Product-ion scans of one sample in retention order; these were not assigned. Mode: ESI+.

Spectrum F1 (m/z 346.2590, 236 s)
293.2103 (100%)  193.1220 (69%)  211.1325 (67%)  141.0908 (61%)  275.2008 (45%)  123.0805 (39%)  109.1015 (32%)  139.1118 (32%)  125.0962 (32%)  163.1113 (29%)

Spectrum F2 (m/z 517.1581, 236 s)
341.1253 (100%)  517.1573 (87%)  172.0757 (19%)  343.1411 (15%)  319.1432 (11%)  502.1333 (9%)  327.1109 (4%)

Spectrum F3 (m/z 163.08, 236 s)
139.9820 (100%)  131.0491 (51%)  116.9663 (17%)  103.0545 (14%)  105.0337 (13%)  107.0857 (4%)  121.1013 (2%)

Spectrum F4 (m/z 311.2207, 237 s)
293.2104 (100%)  275.1999 (56%)  139.1116 (43%)  125.0961 (38%)  109.1014 (38%)  163.1115 (37%)  151.1116 (34%)  311.2184 (31%)  107.0857 (29%)  166.9559 (28%)

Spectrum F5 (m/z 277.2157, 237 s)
277.2157 (100%)  135.1167 (58%)  121.1013 (49%)  107.0857 (44%)  149.1323 (38%)  133.1010 (27%)  147.1167 (26%)  109.1015 (23%)  119.0857 (19%)  111.0806 (18%)

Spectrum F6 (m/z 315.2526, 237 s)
279.2310 (100%)  149.0595 (54%)  109.1014 (50%)  113.0963 (44%)  123.1167 (43%)  209.0592 (40%)  149.1324 (39%)  137.1322 (38%)  253.0855 (37%)  133.1010 (35%)

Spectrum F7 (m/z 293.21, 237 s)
293.2104 (100%)  151.1115 (44%)  275.1995 (43%)  163.1115 (30%)  109.1014 (27%)  121.1012 (25%)  107.0858 (24%)  149.0961 (22%)  119.0856 (16%)  133.1012 (16%)

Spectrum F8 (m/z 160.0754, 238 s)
160.0755 (100%)  132.0807 (23%)  130.0651 (17%)  145.0520 (13%)  148.0755 (11%)  117.0573 (7%)  158.0710 (5%)  113.9639 (3%)  103.0545 (2%)  128.0497 (1%)

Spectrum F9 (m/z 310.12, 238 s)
166.9560 (100%)  118.0322 (39%)  100.0219 (36%)  116.0166 (33%)  292.1989 (3%)  197.9983 (3%)  184.9667 (2%)

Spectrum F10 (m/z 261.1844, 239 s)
163.0751 (100%)  177.0908 (93%)  261.1844 (40%)  137.0596 (34%)  191.1064 (20%)  145.0647 (20%)  131.0491 (16%)  159.0803 (9%)  229.1583 (6%)  173.0959 (5%)

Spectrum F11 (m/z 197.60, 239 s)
137.0358 (100%)  128.0306 (65%)  115.0230 (51%)  106.0179 (16%)  137.0588 (14%)  186.0903 (13%)  177.0849 (11%)  168.0801 (9%)  124.0280 (7%)  109.1014 (6%)

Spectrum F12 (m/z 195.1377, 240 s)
135.1167 (100%)  195.1376 (98%)  149.1323 (89%)  133.1011 (86%)  107.0858 (78%)  159.1166 (76%)  177.1271 (52%)  131.0855 (48%)  121.1011 (37%)  117.0700 (36%)

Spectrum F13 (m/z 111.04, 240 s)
105.0451 (100%)  106.9718 (94%)

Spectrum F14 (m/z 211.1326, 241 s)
193.1221 (100%)  175.1116 (50%)  157.1010 (47%)  211.1324 (44%)  147.1165 (44%)  133.1011 (41%)  119.0856 (39%)  105.0702 (32%)  175.1478 (32%)  131.0854 (27%)

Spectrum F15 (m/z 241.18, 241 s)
125.0961 (100%)  107.0858 (72%)  143.1065 (19%)  194.9427 (6%)  121.1013 (5%)  223.1685 (3%)  217.9593 (3%)  181.1580 (3%)  105.0701 (2%)

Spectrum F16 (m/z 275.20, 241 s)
275.2000 (100%)  147.1166 (35%)  119.0857 (34%)  133.1010 (26%)  159.1167 (26%)  105.0701 (25%)  145.1010 (19%)  257.1894 (17%)  161.1322 (17%)  131.0855 (15%)

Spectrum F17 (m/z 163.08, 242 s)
139.9819 (100%)  131.0490 (40%)  116.9662 (16%)  105.0337 (13%)  103.0545 (10%)

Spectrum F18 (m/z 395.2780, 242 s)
125.0961 (100%)  127.1117 (77%)  155.1065 (58%)  209.1533 (58%)  189.1272 (44%)  165.1271 (43%)  107.0858 (41%)  193.1585 (35%)  147.1168 (34%)  123.0802 (32%)

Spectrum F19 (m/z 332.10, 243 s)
177.0284 (100%)  140.0139 (94%)  149.0596 (30%)  165.0545 (29%)  166.0580 (25%)  150.0631 (18%)  121.0286 (14%)  137.0595 (9%)  122.0317 (6%)  314.2687 (6%)

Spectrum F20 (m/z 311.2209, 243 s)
293.2104 (100%)  275.2001 (60%)  163.1115 (39%)  139.1115 (39%)  125.0961 (36%)  151.1115 (34%)  109.1014 (33%)  107.0857 (23%)  149.0958 (22%)  177.1272 (21%)

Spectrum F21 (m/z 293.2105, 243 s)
293.2103 (100%)  275.2000 (65%)  151.1116 (43%)  121.1013 (36%)  163.1114 (29%)  149.0960 (25%)  107.0857 (18%)  223.1327 (17%)  147.1169 (17%)  119.0858 (17%)

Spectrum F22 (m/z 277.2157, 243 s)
131.0491 (100%)  277.2155 (93%)  135.1167 (70%)  121.1013 (61%)  107.0858 (59%)  163.0750 (38%)  149.1324 (38%)  133.1011 (23%)  147.1166 (21%)  109.1014 (21%)

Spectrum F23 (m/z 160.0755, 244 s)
160.0755 (100%)  132.0807 (23%)  130.0651 (18%)  148.0755 (12%)  145.0521 (10%)  158.0711 (5%)  117.0575 (5%)  113.9638 (3%)  103.0545 (2%)  118.0654 (1%)

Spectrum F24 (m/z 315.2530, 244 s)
279.2315 (100%)  113.0963 (56%)  109.1015 (54%)  149.0596 (49%)  147.1167 (40%)  133.1012 (39%)  149.1325 (33%)  187.1327 (30%)  123.1168 (30%)  121.1014 (28%)

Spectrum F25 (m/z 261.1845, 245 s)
163.0751 (100%)  177.0908 (60%)  137.0596 (40%)  261.1844 (32%)  131.0491 (16%)  145.0647 (15%)  191.1063 (9%)  159.0802 (5%)  173.0959 (5%)  229.1582 (4%)

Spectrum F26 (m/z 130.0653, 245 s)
130.0651 (100%)  113.9638 (54%)  103.0544 (3%)  111.9685 (1%)  120.0235 (1%)

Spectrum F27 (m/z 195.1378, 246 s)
195.1375 (100%)  135.1167 (85%)  133.1011 (80%)  159.1166 (71%)  107.0858 (71%)  149.1324 (68%)  177.1271 (50%)  121.1012 (42%)  131.0855 (41%)  117.0700 (37%)

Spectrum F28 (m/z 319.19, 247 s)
172.0755 (100%)  160.0754 (42%)  317.1279 (36%)  304.1199 (33%)  319.1866 (26%)  174.0912 (26%)  287.1179 (13%)  288.1249 (12%)  303.1123 (10%)  146.0598 (9%)

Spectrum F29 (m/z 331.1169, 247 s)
165.0545 (100%)  149.0596 (74%)  121.0285 (35%)  105.0337 (13%)

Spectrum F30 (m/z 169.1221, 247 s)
107.0858 (100%)  151.1116 (60%)  123.1168 (52%)  169.1221 (36%)  109.1013 (35%)  133.1013 (33%)  105.0701 (15%)  123.0806 (15%)  109.0652 (14%)  141.0547 (5%)

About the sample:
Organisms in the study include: Homo sapiens, Felis catus
Acquired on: qExactive
Preparation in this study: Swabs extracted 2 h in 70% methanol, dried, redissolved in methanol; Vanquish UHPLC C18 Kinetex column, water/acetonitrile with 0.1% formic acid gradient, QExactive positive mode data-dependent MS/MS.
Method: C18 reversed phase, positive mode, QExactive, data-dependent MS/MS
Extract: 70% methanol swab extract
Study: Fermentation Festival Samples GNPS
Accession: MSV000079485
